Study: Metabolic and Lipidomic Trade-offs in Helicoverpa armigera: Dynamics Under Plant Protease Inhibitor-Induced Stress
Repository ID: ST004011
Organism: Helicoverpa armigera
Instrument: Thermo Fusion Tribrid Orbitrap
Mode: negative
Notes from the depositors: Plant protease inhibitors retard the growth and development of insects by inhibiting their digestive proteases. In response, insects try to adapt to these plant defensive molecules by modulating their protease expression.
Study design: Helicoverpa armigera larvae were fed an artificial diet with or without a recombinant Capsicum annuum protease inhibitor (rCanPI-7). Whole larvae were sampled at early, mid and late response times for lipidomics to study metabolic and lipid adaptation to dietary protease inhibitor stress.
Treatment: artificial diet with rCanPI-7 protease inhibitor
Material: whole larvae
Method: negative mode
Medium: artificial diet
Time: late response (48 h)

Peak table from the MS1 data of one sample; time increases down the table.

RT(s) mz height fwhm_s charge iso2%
55 753.529 2.0e4 7 - -
55 401.255 1.9e4 14 - -
55 566.279 1.9e4 13 - -
55 647.370 1.8e4 7 - -
55 486.319 1.7e4 7 - -
55 571.278 1.7e4 7 - -
55 247.044 1.7e4 7 - -
55 411.240 1.6e4 9 - -
55 576.296 1.5e4 9 - -
55 416.248 1.5e4 11 - -
55 437.256 1.5e4 14 - -
55 324.219 1.3e4 9 - -
55 675.471 1.3e4 7 - -
55 471.261 1.2e4 25 - -
56 405.265 9.7e4 9 1 -
56 451.271 8.3e4 9 1 -
56 395.220 5.2e4 11 1 -
56 536.264 4.0e4 18 1 -
56 362.173 3.9e4 9 - -
56 532.290 3.9e4 13 - -
56 293.050 2.7e4 9 - -
56 355.213 2.5e4 18 - -
56 423.270 2.5e4 11 - -
56 311.187 2.4e4 16 - -
56 506.286 2.4e4 14 - -
56 441.263 2.3e4 14 - -
56 655.445 2.3e4 16 1 -
56 305.176 2.3e4 13 - -
56 585.402 2.2e4 7 - -
56 489.217 2.1e4 9 - -
56 357.229 2.1e4 18 - -
56 299.198 1.9e4 11 - -
56 411.287 1.9e4 7 - -
56 429.159 1.6e4 11 - -
56 373.224 1.5e4 18 - -
56 616.252 1.5e4 7 - -
56 426.296 1.5e4 34 - -
56 338.198 1.3e4 46 - -
56 427.234 1.3e4 14 - -
56 515.252 1.2e4 16 - -
56 451.291 1.2e4 7 - -
56 805.535 1.2e4 7 - -
56 939.498 1.0e4 7 - -
56 623.418 1.0e4 13 - -
56 329.255 1.0e4 11 - -
56 555.355 9.3e3 14 - -
58 521.298 1.0e5 13 1 -
58 407.221 8.8e4 11 1 -
58 457.245 7.0e4 9 1 -
58 611.285 4.4e4 16 1 -
58 296.187 4.0e4 14 1 -
58 478.318 3.1e4 9 - -
58 353.197 3.0e4 16 - -
58 447.167 2.6e4 9 - -
58 270.172 2.4e4 20 - -
58 543.280 2.3e4 13 - -
58 630.362 2.1e4 9 - -
58 641.465 2.1e4 9 - -
58 515.360 2.0e4 7 - -
58 341.137 1.8e4 11 - -
58 511.269 1.4e4 9 - -
58 455.266 1.3e4 11 - -
58 606.354 1.2e4 11 - -
58 566.310 1.2e4 9 - -
60 370.260 3.0e4 13 - -
60 325.164 2.9e4 11 - -
60 357.265 2.8e4 14 - -
60 600.353 2.4e4 7 - -
60 465.209 2.0e4 14 - -
60 313.203 1.9e4 22 - -
60 281.176 1.9e4 20 - -
60 540.330 1.6e4 16 - -
60 439.271 1.6e4 23 - -
60 539.264 1.5e4 9 - -
60 514.249 1.5e4 9 - -
60 571.223 1.3e4 7 - -
60 497.081 1.2e4 13 - -
60 266.076 1.1e4 13 - -
60 428.152 1.1e4 7 - -
62 447.260 1.0e5 13 1 -
62 331.114 7.6e4 18 1 -
62 253.145 5.9e4 13 1 -
62 329.248 3.2e4 16 - -
62 312.082 2.5e4 20 - -
62 646.299 2.2e4 9 - -
62 497.304 1.9e4 11 - -
62 664.289 1.7e4 9 - -
62 511.301 1.5e4 9 - -
62 499.328 1.4e4 25 - -
62 390.242 1.3e4 11 - -
62 516.264 1.3e4 9 - -
62 735.447 1.2e4 7 - -
62 556.325 1.1e4 9 - -
62 558.246 1.1e4 9 - -
62 449.232 1.1e4 11 - -
62 273.207 1.1e4 11 - -
63 402.286 6.2e4 11 1 -
63 374.245 6.0e4 9 1 -
63 585.040 4.1e4 11 1 57
63 369.240 3.0e4 25 1 -
63 475.057 2.8e4 9 - -
63 648.314 2.3e4 14 - -
63 560.371 2.0e4 7 - -
63 479.266 1.8e4 18 - -
63 405.250 1.6e4 22 - -
63 392.258 1.6e4 13 - -
63 622.336 1.6e4 9 - -
63 532.234 1.5e4 9 - -
63 725.486 1.5e4 7 - -
63 461.034 1.5e4 11 - -
63 653.428 1.5e4 16 - -
63 580.127 1.4e4 9 - -
63 465.250 1.4e4 7 - -
63 290.037 1.3e4 20 - -
63 664.309 1.3e4 11 - -
63 343.249 1.2e4 37 - -
63 437.241 1.2e4 7 - -
63 282.071 1.1e4 18 - -
63 561.094 1.1e4 11 - -
63 515.089 1.1e4 7 - -
63 541.243 1.1e4 9 - -
63 461.255 1.0e4 14 - -
63 437.232 1.0e4 9 - -
63 489.259 9.7e3 11 - -
63 649.397 9.3e3 7 - -
65 375.053 1.0e5 9 - -
65 329.048 8.5e4 9 - -
65 399.203 5.8e4 18 1 -
65 398.255 4.4e4 11 1 -
65 659.262 3.5e4 16 1 -
65 581.370 3.5e4 7 - -
65 501.271 3.1e4 12 - -
65 222.050 2.2e4 21 - -
65 296.148 1.9e4 7 - -
65 503.243 1.9e4 23 - -
65 515.305 1.8e4 7 - -
65 513.272 1.8e4 11 - -
65 463.031 1.6e4 9 - -
65 297.207 1.6e4 21 - -
65 401.995 1.4e4 18 - -
65 228.161 1.3e4 7 - -
65 541.314 1.2e4 7 - -
65 529.303 1.2e4 23 - -
65 377.195 1.1e4 34 - -
65 327.993 1.0e4 11 - -
65 525.269 9.3e3 11 - -
67 429.250 8.2e4 16 1 -
67 458.240 7.0e4 12 1 -
67 477.307 6.0e4 12 1 -
67 555.227 5.7e4 12 1 -
67 480.261 5.4e4 11 1 -
67 523.157 3.8e4 11 - -
67 531.282 3.0e4 11 - -
67 509.237 3.0e4 11 - -
67 309.171 2.6e4 36 - -
67 387.276 2.3e4 16 - -
67 542.345 2.2e4 11 - -
67 419.221 2.0e4 14 - -
67 463.232 2.0e4 9 - -
67 446.292 1.9e4 20 - -
67 399.192 1.7e4 12 - -
67 514.302 1.6e4 11 - -
67 387.239 1.5e4 12 - -
67 591.259 1.5e4 11 - -
67 450.271 1.4e4 11 - -
67 311.211 1.4e4 23 - -
67 389.201 1.4e4 22 - -
67 339.218 1.3e4 28 - -
67 327.179 1.3e4 7 - -
67 358.025 1.3e4 14 - -
67 851.425 9.9e3 7 - -
67 543.319 9.5e3 11 - -
69 423.253 4.8e4 11 1 35
69 689.428 2.6e4 9 1 -
69 301.158 2.2e4 11 - -
69 613.301 2.2e4 20 - -
69 325.214 1.7e4 18 - -
69 264.935 1.5e4 20 - -
69 252.161 1.5e4 7 - -
69 236.106 1.4e4 11 - -
69 283.138 1.4e4 11 - -
69 523.312 1.4e4 9 - -
69 386.021 1.2e4 16 - -
69 352.250 1.2e4 16 - -
69 361.163 1.2e4 9 - -
69 389.255 1.2e4 34 - -
69 253.181 9.8e3 7 - -
71 351.218 6.8e4 11 - -
71 567.258 5.9e4 12 1 -
71 492.237 4.2e4 12 1 -
71 707.475 3.9e4 11 1 -
71 299.223 3.8e4 11 - -
71 421.237 3.8e4 21 1 26
71 385.260 2.5e4 12 - -
71 389.210 2.4e4 14 - -
71 267.114 2.1e4 7 - -
71 503.287 2.1e4 23 - -
71 547.259 2.0e4 12 - -
71 359.226 1.9e4 14 - -
71 655.335 1.5e4 14 - -
71 488.275 1.2e4 7 - -
71 605.407 1.2e4 9 - -
71 400.910 1.1e4 11 - -
72 494.289 6.1e4 18 1 -
72 475.211 4.1e4 9 - -
72 540.249 3.9e4 9 - -
72 516.295 3.7e4 12 1 -
72 697.410 2.4e4 7 - -
72 335.223 2.3e4 11 - -
72 521.217 2.2e4 11 - -
72 387.287 1.9e4 7 - -
72 545.243 1.9e4 18 - -
72 531.258 1.4e4 16 - -
72 484.269 1.3e4 7 - -
72 499.172 1.3e4 9 - -
72 515.186 1.3e4 25 - -
72 584.283 1.2e4 7 - -
74 421.156 8.9e4 11 1 27
74 582.343 7.4e4 14 - -
74 475.268 6.8e4 12 1 -
74 598.337 6.3e4 12 1 31
74 623.454 4.6e4 21 1 -
74 545.162 3.6e4 9 - -
74 254.176 3.5e4 12 - -
74 411.149 2.7e4 18 - -
74 513.092 2.4e4 11 - -
74 470.195 2.3e4 11 - -
74 491.242 2.1e4 9 - -
74 643.224 1.5e4 14 - -
74 395.216 1.4e4 9 - -
74 270.779 1.4e4 53 - -
74 508.252 1.4e4 14 - -
74 471.333 1.3e4 23 - -
74 611.244 1.3e4 9 - -
76 263.166 7.7e4 9 1 -
76 347.200 5.1e4 16 1 28
76 291.197 4.2e4 19 1 -
76 575.236 3.3e4 14 - -
76 847.582 3.1e4 11 1 -
76 593.246 3.1e4 11 - -
76 448.175 2.9e4 9 - -
76 677.236 2.9e4 14 - -
76 685.262 2.6e4 14 - -
76 410.141 2.4e4 23 - -
76 831.576 2.1e4 7 - -
76 578.357 2.1e4 12 - -
76 583.270 1.9e4 7 - -
76 568.210 1.8e4 11 - -
76 481.246 1.7e4 11 - -
76 379.226 1.7e4 19 - -
76 311.237 1.6e4 11 - -
76 553.245 1.4e4 14 - -
76 606.354 1.3e4 9 - -
76 442.264 1.3e4 9 - -
76 813.211 1.1e4 16 - -
78 510.284 6.8e4 14 1 -
78 535.313 6.6e4 12 1 -
78 559.262 5.8e4 12 1 -
78 729.250 3.7e4 14 1 -
78 311.234 3.4e4 21 - -
78 395.185 3.4e4 19 - -
78 456.146 3.4e4 14 - -
78 423.303 3.3e4 11 - -
78 699.426 2.5e4 7 1 -
78 523.212 2.2e4 11 - -
78 627.249 2.2e4 18 - -
78 1017.569 2.1e4 9 - -
78 745.224 1.9e4 12 - -
78 527.285 1.8e4 14 - -
78 353.234 1.7e4 39 - -
78 564.235 1.7e4 12 - -
78 363.254 1.5e4 11 - -
78 797.237 1.2e4 18 - -
79 422.232 7.5e4 12 - -
79 474.263 5.7e4 14 - -
79 608.223 3.6e4 16 1 -
79 447.198 3.1e4 25 1 -
79 737.534 2.6e4 11 1 -
79 311.232 2.2e4 23 - -
79 523.320 2.1e4 16 1 -
79 556.209 2.0e4 12 - -
79 942.548 1.6e4 7 - -
79 721.528 1.5e4 7 - -
79 333.135 1.4e4 14 - -
79 394.146 1.4e4 18 - -
79 721.449 1.3e4 9 - -
79 624.197 1.2e4 16 - -
79 309.154 1.1e4 16 - -
79 640.452 9.7e3 39 - -
81 540.235 7.3e4 16 1 -
81 453.323 6.0e4 12 1 -
81 384.276 5.1e4 18 1 -
81 312.068 5.0e4 14 - -
81 647.452 3.5e4 14 1 -
81 396.161 3.2e4 14 - -
81 579.395 3.1e4 11 - -
81 607.423 2.7e4 12 - -
81 759.516 2.7e4 9 - -
81 702.471 2.0e4 9 - -
81 479.302 2.0e4 12 - -
81 581.274 1.8e4 12 - -
81 555.259 1.4e4 16 - -
81 929.502 1.3e4 7 - -
81 424.248 1.3e4 11 - -
81 433.128 1.2e4 11 - -
81 495.274 1.0e4 11 - -
81 286.202 9.7e3 9 - -
83 550.223 9.9e4 14 1 -
83 704.487 9.4e4 9 1 -
83 382.260 6.4e4 14 1 -
83 472.247 5.7e4 16 1 -
83 425.266 5.1e4 12 1 -
83 611.399 4.5e4 11 1 -
83 398.255 4.3e4 14 1 -
83 468.309 2.4e4 14 - -
83 473.222 2.4e4 12 - -
83 505.303 2.3e4 26 - -
83 854.482 2.2e4 11 - -
83 665.441 1.8e4 9 - -
83 345.211 1.6e4 18 - -
83 436.282 1.6e4 11 - -
83 409.271 1.5e4 9 - -
83 676.211 1.3e4 18 - -
83 586.241 1.2e4 18 - -
83 339.229 1.1e4 21 - -
83 633.382 1.0e4 9 - -
85 397.200 8.1e4 14 1 -
85 391.226 7.0e4 16 1 -
85 413.164 6.8e4 16 - -
85 313.247 5.9e4 12 - -
85 435.297 5.0e4 14 1 -
85 376.235 4.9e4 12 1 -
85 412.156 4.5e4 16 - -
85 313.253 4.2e4 16 - -
85 371.197 4.1e4 12 1 34
85 365.141 3.8e4 14 1 -
85 398.216 2.9e4 14 - -
85 359.244 2.7e4 12 - -
85 532.269 2.6e4 16 1 -
85 443.197 2.4e4 14 - -
85 341.234 2.4e4 21 - -
85 717.455 2.2e4 7 1 -
85 437.268 2.1e4 12 - -
85 496.305 2.0e4 12 - -
85 468.237 1.7e4 12 - -
85 573.246 1.7e4 12 1 -
85 313.262 1.6e4 12 - -
85 426.217 1.5e4 12 - -
85 703.538 1.3e4 7 - -
85 450.298 1.2e4 14 - -
85 311.600 1.2e4 14 - -
85 337.239 1.1e4 28 - -
85 395.255 1.1e4 11 - -
85 785.443 9.4e3 7 - -
87 517.201 6.0e4 14 1 -
87 465.188 4.7e4 14 1 -
87 272.036 3.3e4 9 - -
87 313.256 3.3e4 16 - -
87 490.291 3.3e4 12 - -
87 533.175 3.2e4 18 1 -
87 458.162 3.1e4 11 - -
87 601.163 2.6e4 12 - -
87 699.506 2.2e4 14 1 -
87 511.185 1.9e4 14 - -
87 525.335 1.9e4 21 - -
87 579.172 1.7e4 14 - -
87 683.511 1.5e4 9 - -
87 439.185 1.5e4 11 - -
87 558.278 1.5e4 18 - -
87 506.253 1.4e4 14 - -
87 669.151 1.3e4 12 - -
87 271.192 1.2e4 48 - -
87 419.230 1.2e4 9 - -
87 411.216 1.2e4 9 - -
87 626.266 1.0e4 12 - -
87 579.213 9.5e3 11 - -
88 641.465 7.7e4 30 1 10
88 267.197 6.2e4 16 1 -
88 560.300 3.7e4 19 - -
88 516.274 2.8e4 14 - -
88 451.271 2.7e4 11 - -
88 502.258 2.5e4 18 - -
88 585.189 2.4e4 14 - -
88 301.239 2.2e4 11 - -
88 403.261 1.6e4 11 - -
88 465.323 1.6e4 23 - -
88 564.293 1.0e4 12 - -
88 427.232 1.0e4 19 - -
88 480.237 9.5e3 9 - -
90 421.237 5.5e4 12 1 40
90 384.935 2.1e4 11 - -
90 447.260 1.6e4 11 - -
90 653.177 1.4e4 14 - -
90 450.263 1.3e4 9 - -
90 455.242 1.3e4 12 - -
90 904.520 1.0e4 23 - -
92 582.342 1.0e5 11 1 -
92 448.247 8.8e4 12 1 -
92 405.242 7.8e4 12 1 33
92 619.290 7.8e4 18 1 -
